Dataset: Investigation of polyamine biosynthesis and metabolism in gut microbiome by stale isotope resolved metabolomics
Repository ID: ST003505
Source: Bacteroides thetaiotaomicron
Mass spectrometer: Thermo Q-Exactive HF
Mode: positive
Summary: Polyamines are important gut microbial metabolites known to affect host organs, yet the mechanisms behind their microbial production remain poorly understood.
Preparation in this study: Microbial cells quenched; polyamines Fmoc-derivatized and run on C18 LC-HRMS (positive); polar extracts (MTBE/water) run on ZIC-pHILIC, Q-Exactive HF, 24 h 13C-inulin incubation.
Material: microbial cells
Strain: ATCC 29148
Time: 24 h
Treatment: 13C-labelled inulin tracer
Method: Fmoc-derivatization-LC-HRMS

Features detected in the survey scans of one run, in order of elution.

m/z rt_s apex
284.2949 753 7.4e5
540.5353 754 6.3e6
265.2527 754 6.8e6
417.3211 754 6.2e6
455.2771 754 3.5e6
434.3478 754 2.8e6
247.2422 754 1.2e6
460.3630 754 8.0e5
111.0205 755 2.5e6
422.3500 755 8.2e5
283.2633 755 8.2e5
129.1027 756 4.4e6
300.2899 758 1.4e6
562.2783 759 5.5e6
81.0454 759 1.8e6
99.0558 759 1.6e6
85.0403 759 1.2e6
275.2582 759 1.1e6
445.1201 759 1.1e6
113.0713 759 7.7e5
124.0872 759 7.7e6
83.0610 759 5.6e6
118.0865 759 2.7e6
583.2569 759 2.6e6
97.0765 759 2.2e6
126.1028 759 2.0e6
163.0979 759 1.8e6
122.0715 759 1.7e6
140.0819 759 1.5e6
128.1184 759 1.3e6
469.3678 759 1.3e6
708.5113 759 1.1e6
523.4721 759 9.1e5
136.0870 759 8.3e5
103.0870 759 8.0e5
138.1027 759 7.7e5
149.0823 759 7.6e5
706.4960 760 2.1e6
406.2142 760 9.1e5
267.2683 760 1.3e6
130.1592 761 2.9e6
385.1538 761 1.1e6
363.1719 762 9.7e5
85.0766 763 4.3e6
111.0206 763 3.3e6
118.0865 763 2.6e6
685.4356 763 2.2e6
314.3054 763 2.2e6
182.0813 763 1.9e6
166.0864 763 1.6e6
571.1994 763 1.1e6
681.4833 763 9.9e5
427.1650 763 7.8e5
123.0793 765 4.9e6
81.0454 765 2.8e6
82.0532 765 1.7e6
536.3737 766 3.7e6
110.0716 766 3.3e6
681.3433 766 1.0e6
374.3031 767 4.2e6
423.2515 767 1.2e6
484.1906 767 8.1e5
226.1803 768 1.0e6
83.0610 771 5.7e6
111.0206 771 2.9e6
343.2116 771 8.0e5
85.0766 772 7.7e6
226.0711 772 6.5e6
353.3426 772 3.6e6
130.1592 772 2.8e6
101.0714 772 1.9e6
625.2696 772 1.3e6
101.0795 772 1.3e6
556.5303 772 9.5e5
128.1184 772 9.5e5
164.0707 773 7.2e6
121.0651 773 5.6e6
98.5125 773 5.0e6
604.2095 773 3.9e6
620.1834 773 2.2e6
387.3105 773 1.4e6
118.0654 773 8.1e5
366.3731 773 7.7e5
114.0917 773 1.9e6
123.0793 775 6.6e6
83.0610 775 5.1e6
81.0453 775 3.1e6
82.0531 775 2.1e6
99.0558 775 1.5e6
85.0402 775 1.4e6
198.1489 776 1.3e6
200.1646 776 8.4e5
321.2060 776 9.4e5
306.2791 776 7.6e5
365.1885 778 1.4e6
718.5828 778 1.3e6
99.5127 780 1.7e6
100.5104 781 7.8e5
83.0610 782 5.8e6
596.4886 782 8.5e5
123.0794 783 5.2e6
81.0454 783 2.8e6
163.0979 783 1.8e6
85.0403 783 1.7e6
140.0819 783 1.6e6
111.0920 785 3.1e6
97.0765 785 2.1e6
155.1292 785 1.2e6
165.1136 785 8.1e5
294.2793 786 6.9e6
298.2927 786 1.4e6
296.2860 788 3.7e6
357.2999 788 2.0e6
554.5508 788 1.9e6
254.1904 788 8.1e5
85.0766 789 6.2e6
83.0610 790 6.0e6
98.5125 790 4.5e6
130.1592 790 3.8e6
431.3368 790 1.1e6
448.3633 790 1.0e6
413.3262 790 5.3e6
110.0716 790 4.1e6
112.0873 790 2.4e6
122.0715 790 2.0e6
200.1646 790 1.4e6
151.0980 790 1.4e6
138.1027 790 1.0e6
149.0823 790 9.2e5
121.0651 792 3.5e6
182.0813 792 1.3e6
105.0703 792 1.1e6
453.3188 792 1.0e6
427.1653 792 9.3e5
166.0864 792 8.8e5
112.0183 792 1.5e6
85.0766 793 7.4e6
111.0206 793 3.5e6
97.0765 793 2.9e6
87.0923 793 2.8e6
111.0920 793 2.8e6
128.1184 793 1.7e6
153.1136 793 1.6e6
136.0870 793 1.3e6
113.0713 793 1.2e6
98.0718 793 1.1e6
109.0764 793 8.3e5
95.0609 793 7.9e5
83.0610 794 7.4e6
101.0718 794 1.0e6
545.2438 795 4.6e6
139.9880 795 1.9e6
567.2259 795 9.7e5
338.3417 796 3.7e6
110.0204 798 3.2e6
270.2792 798 2.6e6
492.3474 798 1.7e6
112.0183 798 1.5e6
297.2899 798 2.2e6
918.7103 798 1.2e6
265.2527 800 6.8e6
365.2664 800 1.6e6
659.2873 800 1.1e6
511.5201 800 1.1e6
892.5617 800 7.8e5
247.2420 800 8.8e5
654.3320 801 5.9e6
313.2737 801 4.1e6
81.0454 801 3.8e6
331.2844 801 3.3e6
122.0714 801 1.3e6
696.3422 801 9.9e5
111.0206 802 2.4e6
680.3478 802 1.5e6
113.0713 802 1.2e6
110.0717 803 4.3e6
111.0921 803 2.8e6
112.0873 803 2.6e6
97.0765 803 2.3e6
99.0558 803 2.0e6
136.0870 803 1.2e6
98.0718 803 1.0e6
128.1184 803 1.0e6
83.0610 803 7.6e6
99.0922 803 8.5e5
125.0905 803 7.9e5
531.2744 804 3.2e6
418.1438 809 4.9e6
196.0758 809 4.5e6
240.0656 809 2.0e6
374.1542 809 1.8e6
465.3366 809 1.1e6
180.0809 809 8.2e5
439.7575 809 1.1e6
418.2437 811 1.6e6
99.0558 812 1.6e6
83.0610 813 6.4e6
113.1328 813 3.7e6
81.0453 813 2.5e6
87.0922 813 2.2e6
140.0819 813 1.6e6
85.0402 813 1.5e6
113.0713 813 1.0e6
614.3835 814 3.8e6
563.2657 814 1.5e6
82.9899 815 1.2e6
614.8848 815 2.8e6
391.3312 815 9.7e5
391.7255 815 8.3e5
163.0979 816 2.6e6
805.5495 816 1.4e6
179.0928 816 7.8e5
391.3081 818 2.9e6
122.0715 818 2.0e6
391.2283 818 7.6e5
282.2938 819 1.8e6
304.8709 819 1.6e6
721.5072 819 8.1e5
123.0793 820 3.9e6
265.2526 821 5.8e6
121.0287 821 5.5e6
804.5464 821 4.6e6
314.2771 821 3.9e6
190.0499 821 2.4e6
497.2878 821 2.2e6
247.2420 821 1.3e6
283.6576 821 7.7e5
261.1486 821 6.8e6
476.3583 821 6.1e6
113.1328 821 5.5e6
613.3826 821 4.4e6
332.2873 821 4.4e6
563.5511 821 3.7e6
459.3315 821 2.2e6
118.0865 821 2.1e6
97.8193 821 2.0e6
701.4096 821 1.6e6
681.4836 821 1.6e6
304.8757 821 1.6e6
399.3103 821 1.6e6
97.8214 821 1.4e6
393.5352 821 1.3e6
508.3790 821 1.3e6
389.0519 821 1.2e6
605.3966 821 9.3e5
82.5332 821 9.1e5
391.7230 821 9.0e5
388.7458 821 8.8e5
280.9106 821 7.4e5
685.4357 822 4.7e6
944.7251 822 2.2e6
128.1184 822 1.3e6
418.7457 822 1.2e6
389.2447 822 1.0e6
454.2926 822 9.3e5
621.3105 822 7.6e5
239.2370 823 2.4e6
168.0374 823 1.1e6
391.3315 823 9.9e5
584.3831 823 2.4e6
339.2895 823 1.6e6
391.2453 823 1.5e6
149.0179 823 1.2e6
945.7286 824 1.6e6
364.3576 824 1.0e6
584.8849 825 1.5e6
388.2439 826 1.4e6
436.3422 826 4.9e6
583.3830 826 1.6e6
358.2442 826 1.0e6
465.3369 826 8.7e5
188.0006 826 8.5e5
585.8829 827 7.5e5
680.4802 830 3.4e6
568.5664 830 3.0e6
99.0557 832 1.5e6
122.0715 833 2.0e6
98.0718 833 1.0e6
123.0793 833 6.6e6
110.0716 833 5.0e6
81.0453 833 4.7e6
97.0765 833 3.0e6
111.0920 833 2.7e6
112.0873 833 2.4e6
126.1028 833 2.3e6
82.0532 833 2.2e6
140.0819 833 2.1e6
113.0712 833 1.7e6
179.0925 833 8.3e5
95.0609 833 7.8e5
122.0715 834 2.5e6
87.0922 834 2.3e6
85.0402 834 2.2e6
99.0921 834 8.9e5
76.0400 834 8.3e5
99.5127 837 1.7e6
336.3261 838 7.0e6
449.3414 838 3.1e6
353.3428 838 2.5e6
427.2516 838 2.3e6
582.4729 838 2.1e6
118.0865 838 1.3e6
389.1537 839 4.8e6
376.3187 839 1.1e6
212.2010 839 9.3e5
829.3960 839 9.1e5
815.3790 839 7.5e5
308.2948 842 5.2e6
118.0865 842 1.2e6
111.0206 843 2.9e6
178.0778 843 1.1e6
110.0716 844 4.9e6
97.0765 844 3.7e6
111.0920 844 3.0e6
87.0922 844 2.5e6
122.0715 844 2.5e6
99.0557 844 2.3e6
112.0873 844 2.2e6
113.0713 844 1.4e6
138.1026 844 1.3e6
125.0905 844 1.1e6
137.0822 844 8.3e5
834.3512 845 1.7e6
128.1184 845 1.7e6
411.3622 845 1.5e6
123.0793 845 5.5e6
82.0531 845 1.6e6
313.3295 846 1.9e6
98.5125 847 3.1e6
332.2952 848 1.7e6
81.0453 849 4.5e6
140.0819 849 2.6e6
85.0402 849 2.4e6
179.0925 849 1.0e6
112.0872 852 1.7e6
98.5125 853 3.2e6
282.2216 854 2.2e6
338.6949 855 1.8e6
254.2116 855 1.7e6
130.1592 860 4.2e6
368.3164 860 1.7e6
170.1541 860 1.5e6
149.1326 860 1.3e6
341.1321 860 1.2e6
107.0859 860 1.2e6
270.2790 860 8.9e5
338.3604 860 4.5e6
163.1481 860 4.0e6
193.1588 860 2.8e6
114.0917 860 2.2e6
175.1481 860 2.0e6
91.0548 860 1.8e6
192.1509 860 1.1e6
771.6453 860 1.1e6
214.1802 860 8.6e5
135.1169 860 8.1e5
93.0704 860 8.0e5
425.2860 860 7.8e5
242.1751 861 7.9e5
338.3862 862 1.3e6
81.0705 862 1.3e6
723.6607 863 3.1e6
304.8699 863 2.0e6
95.0860 863 1.8e6
111.0920 863 4.1e6
97.0765 863 3.9e6
81.0454 863 3.7e6
163.0979 863 3.7e6
112.0872 863 3.2e6
711.3217 863 3.1e6
211.1694 863 2.1e6
181.1588 863 1.9e6
109.0764 863 1.4e6
131.0857 863 1.3e6
192.1464 863 1.3e6
199.1886 863 1.1e6
352.3203 863 1.1e6
268.2636 863 1.1e6
114.1029 863 1.1e6
227.1642 863 9.9e5
178.1088 863 8.7e5
140.1183 863 8.4e5
113.1076 863 8.3e5
338.3605 864 5.2e6
338.3725 864 3.2e6
84.5857 864 2.3e6
118.0654 864 2.1e6
303.3041 864 1.9e6
338.3033 864 1.9e6
254.2477 864 1.4e6
250.1780 864 1.3e6
147.1169 864 1.1e6
325.1912 864 1.0e6
115.0869 864 9.3e5
338.3926 864 8.4e5
142.0976 864 7.7e5
150.1027 864 7.6e5
429.3685 864 7.4e5
84.5840 864 3.5e6
424.2820 864 2.9e6
